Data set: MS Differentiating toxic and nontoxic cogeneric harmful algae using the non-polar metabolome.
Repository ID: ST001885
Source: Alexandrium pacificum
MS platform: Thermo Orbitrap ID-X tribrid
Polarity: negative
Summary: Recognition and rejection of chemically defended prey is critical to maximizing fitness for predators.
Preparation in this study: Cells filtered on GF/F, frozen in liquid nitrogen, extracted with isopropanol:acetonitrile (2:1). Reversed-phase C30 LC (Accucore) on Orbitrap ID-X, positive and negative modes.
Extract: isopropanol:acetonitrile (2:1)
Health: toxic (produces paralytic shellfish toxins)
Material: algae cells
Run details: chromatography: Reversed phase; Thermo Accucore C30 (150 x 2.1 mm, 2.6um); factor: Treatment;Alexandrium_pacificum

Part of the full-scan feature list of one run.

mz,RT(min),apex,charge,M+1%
853.579,2.97,2.2e5,1,58
691.479,2.97,2.2e5,1,43
579.499,2.97,2.0e5,1,49
643.436,2.97,1.9e5,1,30
903.472,2.97,1.6e5,1,86
787.522,2.97,1.6e5,-,-
809.488,2.97,1.2e5,-,-
715.516,2.97,1.2e5,-,-
930.476,2.97,1.1e5,-,-
810.484,2.98,2.9e5,1,52
913.601,2.98,2.4e5,1,53
1255.670,2.98,2.3e5,1,68
814.548,2.98,2.0e5,1,57
665.417,2.98,1.5e5,-,-
783.491,2.98,1.2e5,-,-
537.490,2.99,4.9e5,1,36
553.483,2.99,3.2e5,-,-
465.396,2.99,2.8e5,1,25
1609.993,2.99,2.6e5,1,68
536.478,2.99,2.3e5,-,-
1097.568,2.99,2.2e5,-,-
658.482,2.99,2.2e5,1,34
856.485,2.99,1.7e5,1,50
773.500,3.01,4.8e5,1,64
170.833,3.01,4.4e5,-,-
1631.981,3.01,3.5e5,1,102
828.518,3.01,2.8e5,1,46
1824.077,3.01,2.5e5,1,107
835.501,3.01,2.0e5,1,67
346.177,3.01,1.7e5,-,-
591.463,3.01,1.5e5,-,-
905.471,3.01,1.4e5,-,-
793.490,3.01,1.3e5,-,-
865.492,3.01,1.2e5,-,-
535.474,3.02,5.8e5,-,-
1732.013,3.02,4.4e5,1,92
940.513,3.02,3.4e5,1,33
741.495,3.02,3.1e5,1,38
172.830,3.02,2.6e5,-,-
567.499,3.02,2.6e5,-,-
651.484,3.02,2.1e5,-,-
705.471,3.02,1.7e5,-,-
825.549,3.02,1.4e5,-,-
172.832,3.02,1.4e5,-,-
586.414,3.02,1.4e5,1,52
174.829,3.02,1.3e5,-,-
709.490,3.02,1.3e5,-,-
811.537,3.02,1.1e5,-,-
197.808,3.03,6.1e5,-,-
195.811,3.03,4.6e5,-,-
168.836,3.03,3.8e5,-,-
199.805,3.03,2.8e5,-,-
1098.571,3.03,1.4e5,-,-
345.104,3.03,1.3e5,-,-
721.526,3.03,1.2e5,-,-
702.443,3.03,1.1e5,-,-
539.506,3.03,1.0e5,-,-
851.495,3.03,4.3e5,1,59
1051.255,3.03,2.1e5,1,39
967.665,3.03,1.8e5,1,46
383.353,3.03,1.7e5,-,-
929.549,3.03,1.6e5,-,-
812.471,3.03,1.4e5,-,-
771.484,3.03,1.2e5,-,-
897.570,3.04,4.4e5,1,54
919.688,3.04,2.2e5,1,52
308.998,3.04,1.5e5,-,-
821.493,3.05,2.3e5,2,77
397.369,3.05,1.3e5,-,-
862.519,3.05,1.0e5,-,-
797.452,3.06,4.6e5,1,39
575.468,3.06,1.8e5,-,-
1071.633,3.06,1.6e5,1,79
1073.568,3.06,1.3e5,-,-
715.479,3.06,1.3e5,-,-
395.317,3.06,1.2e5,-,-
926.658,3.06,1.1e5,1,56
881.509,3.06,1.1e5,1,54
990.601,3.06,1.0e5,-,-
921.660,3.07,3.7e5,1,69
505.333,3.07,3.5e5,1,37
883.483,3.07,2.8e5,1,47
846.574,3.07,2.3e5,1,56
837.585,3.07,2.0e5,1,36
929.473,3.07,1.9e5,-,-
859.546,3.07,1.8e5,-,-
957.704,3.07,1.7e5,-,-
945.471,3.07,1.6e5,-,-
780.472,3.07,1.3e5,-,-
803.441,3.07,1.3e5,-,-
958.566,3.07,1.2e5,1,92
824.573,3.07,1.2e5,-,-
643.388,3.07,1.2e5,-,-
465.018,3.07,1.1e5,-,-
781.478,3.08,7.0e5,1,43
1072.520,3.08,6.9e5,1,50
764.436,3.08,6.3e5,1,35
704.495,3.08,6.1e5,1,45
619.436,3.08,3.8e5,1,34
805.466,3.08,2.6e5,1,42
